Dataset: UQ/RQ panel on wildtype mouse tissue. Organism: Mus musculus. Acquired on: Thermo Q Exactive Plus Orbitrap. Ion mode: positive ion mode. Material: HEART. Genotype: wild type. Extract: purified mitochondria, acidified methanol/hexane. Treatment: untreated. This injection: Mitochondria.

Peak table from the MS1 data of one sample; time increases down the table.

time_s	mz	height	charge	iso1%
1	886.538	2.6e4	-	-
4	862.548	1.7e4	-	-
4	903.584	2.2e4	-	-
5	864.556	1.8e4	-	-
5	749.520	2.2e4	-	-
5	801.690	1.8e4	-	-
6	861.521	1.8e4	-	-
7	864.568	1.7e4	-	-
8	832.591	2.0e4	-	-
10	881.612	2.0e4	-	-
10	874.719	1.8e4	-	-
10	926.535	1.8e4	-	-
11	801.687	1.8e4	-	-
11	781.558	1.7e4	-	-
11	835.622	2.5e4	-	-
14	776.560	1.7e4	-	-
15	801.687	1.7e4	-	-
15	749.518	1.8e4	-	-
15	931.516	2.0e4	-	-
16	842.569	1.7e4	-	-
16	890.593	2.2e4	-	-
16	800.625	2.1e4	-	-
17	874.741	2.2e4	-	-
18	903.575	2.0e4	-	-
18	881.614	1.7e4	-	-
19	847.630	1.8e4	-	-
19	886.539	2.5e4	-	-
20	890.593	2.3e4	1	51
20	878.570	1.7e4	-	-
20	847.624	1.8e4	-	-
20	801.673	1.8e4	-	-
22	800.626	1.8e4	-	-
22	708.495	2.1e4	-	-
24	882.624	1.7e4	-	-
24	860.522	2.1e4	-	-
24	864.565	1.9e4	-	-
25	721.144	6.2e4	1	27
25	814.557	5.7e4	-	-
25	833.251	7.1e4	1	52
25	657.118	2.1e4	-	-
25	700.277	4.1e4	-	-
25	765.194	2.1e4	-	-
25	607.105	1.7e4	-	-
25	716.433	5.5e4	2	83
25	603.146	5.3e4	-	-
25	893.231	2.5e4	-	-
25	735.154	2.3e4	-	-
25	738.446	5.2e4	-	-
25	915.223	3.6e4	-	-
25	811.273	2.9e4	-	-
25	923.198	2.2e4	-	-
25	688.186	1.7e4	-	-
26	650.393	8.9e4	-	-
26	761.142	8.0e4	1	28
26	775.120	5.5e4	-	-
26	731.168	5.4e4	1	31
26	635.180	4.2e4	-	-
26	837.181	4.0e4	-	-
26	777.120	3.0e4	-	-
26	832.590	2.7e4	-	-
26	680.265	2.6e4	-	-
26	921.214	2.5e4	-	-
26	763.120	2.5e4	-	-
26	913.230	2.3e4	-	-
26	900.221	1.7e4	-	-
26	672.408	7.6e4	2	68
26	853.244	7.5e4	1	35
26	775.140	5.1e4	-	-
26	715.204	4.6e4	-	-
26	737.163	4.6e4	-	-
26	730.198	3.5e4	-	-
26	782.975	2.0e4	-	-
26	629.387	1.8e4	-	-
26	606.369	7.1e4	2	52
26	738.148	6.8e4	-	-
26	694.421	6.5e4	2	77
26	747.151	3.1e4	-	-
26	604.155	2.6e4	-	-
26	760.961	2.5e4	-	-
26	877.270	2.3e4	-	-
26	694.691	2.3e4	-	-
26	795.224	2.2e4	-	-
26	628.388	7.0e4	2	61
26	964.285	6.4e4	1	53
26	650.898	4.6e4	-	-
26	751.178	4.4e4	1	47
26	760.469	3.6e4	-	-
26	734.155	3.6e4	-	-
26	706.201	3.2e4	-	-
26	609.089	3.0e4	1	27
26	760.957	2.6e4	-	-
26	768.239	2.3e4	2	62
26	965.784	2.3e4	-	-
26	777.260	3.0e4	-	-
26	692.197	2.8e4	-	-
26	780.161	2.2e4	-	-
26	716.699	2.1e4	-	-
26	651.400	1.7e4	-	-
26	867.271	8.3e4	-	-
26	785.738	7.8e4	-	-
26	956.292	6.2e4	2	80
26	963.295	3.2e4	2	68
26	776.239	8.6e4	2	60
26	866.279	7.9e4	-	-
26	800.235	5.7e4	2	52
26	606.190	5.6e4	2	56
26	867.789	4.9e4	1	33
26	886.261	3.7e4	-	-
26	947.288	3.4e4	2	87
26	971.293	2.5e4	2	81
26	865.754	2.2e4	-	-
27	695.707	6.8e4	-	-
27	792.247	6.0e4	2	58
27	605.678	5.7e4	-	-
27	964.786	5.2e4	-	-
27	783.243	4.9e4	2	54
27	694.179	4.2e4	-	-
27	636.185	3.1e4	-	-
27	630.682	2.5e4	-	-
27	688.213	2.0e4	-	-
27	909.256	2.0e4	-	-
27	603.154	1.7e4	-	-
27	630.217	6.6e4	-	-
27	720.711	4.8e4	-	-
27	628.191	4.2e4	-	-
27	687.227	3.8e4	-	-
27	702.715	3.8e4	-	-
27	777.250	3.3e4	2	67
27	791.242	3.0e4	-	-
27	662.255	2.9e4	-	-
27	612.686	2.7e4	-	-
27	768.249	2.6e4	-	-
27	686.707	2.5e4	-	-
27	781.562	2.4e4	-	-
27	858.752	2.3e4	-	-
27	680.257	2.1e4	-	-
27	701.203	2.0e4	2	74
27	703.692	8.0e4	-	-
27	861.327	4.2e4	-	-
27	620.173	4.0e4	2	63
27	955.284	3.8e4	2	99
27	857.263	3.6e4	1	69
27	767.225	3.6e4	2	61
27	866.784	3.4e4	-	-
27	872.729	2.3e4	-	-
27	888.263	2.0e4	-	-
27	760.213	3.0e4	-	-
27	702.014	2.4e4	-	-
27	857.754	2.4e4	-	-
27	855.255	2.0e4	-	-
27	838.630	5.8e4	-	-
27	868.279	4.1e4	-	-
27	891.773	2.8e4	-	-
27	885.552	2.6e4	-	-
27	694.697	2.5e4	-	-
27	752.537	1.7e4	-	-
27	697.726	2.2e4	-	-
27	838.554	5.1e4	-	-
27	819.589	3.0e4	-	-
28	897.283	3.1e4	-	-
28	872.748	2.8e4	-	-
28	601.515	2.0e4	1	55
28	864.635	1.9e4	-	-
28	672.523	1.7e4	-	-
28	876.754	3.8e4	-	-
28	775.224	2.5e4	-	-
28	859.731	1.7e4	-	-
28	886.760	8.5e4	1	56
28	802.681	4.9e4	-	-
28	742.566	3.0e4	1	48
28	678.478	2.5e4	1	44
28	976.776	2.2e4	1	72
28	745.568	2.0e4	-	-
28	762.290	1.9e4	-	-
28	690.216	7.4e4	-	-
28	764.618	6.6e4	-	-
28	793.568	6.2e4	-	-
28	844.686	6.1e4	-	-
28	768.565	6.1e4	1	47
28	747.586	3.7e4	-	-
28	858.739	3.5e4	-	-
28	903.740	3.2e4	-	-
28	702.525	3.0e4	-	-
28	872.721	2.9e4	-	-
28	786.290	2.6e4	-	-
28	845.676	2.4e4	-	-
28	826.639	2.4e4	-	-
28	752.545	2.4e4	-	-
28	718.562	2.2e4	-	-
28	708.489	2.2e4	-	-
28	860.747	2.0e4	-	-
28	913.771	1.8e4	-	-
28	910.763	1.7e4	-	-
28	952.773	7.9e4	1	59
28	748.624	7.9e4	1	39
28	806.567	7.7e4	1	55
28	830.664	5.7e4	1	52
28	870.695	4.3e4	1	51
28	732.546	4.2e4	-	-
28	940.769	4.0e4	-	-
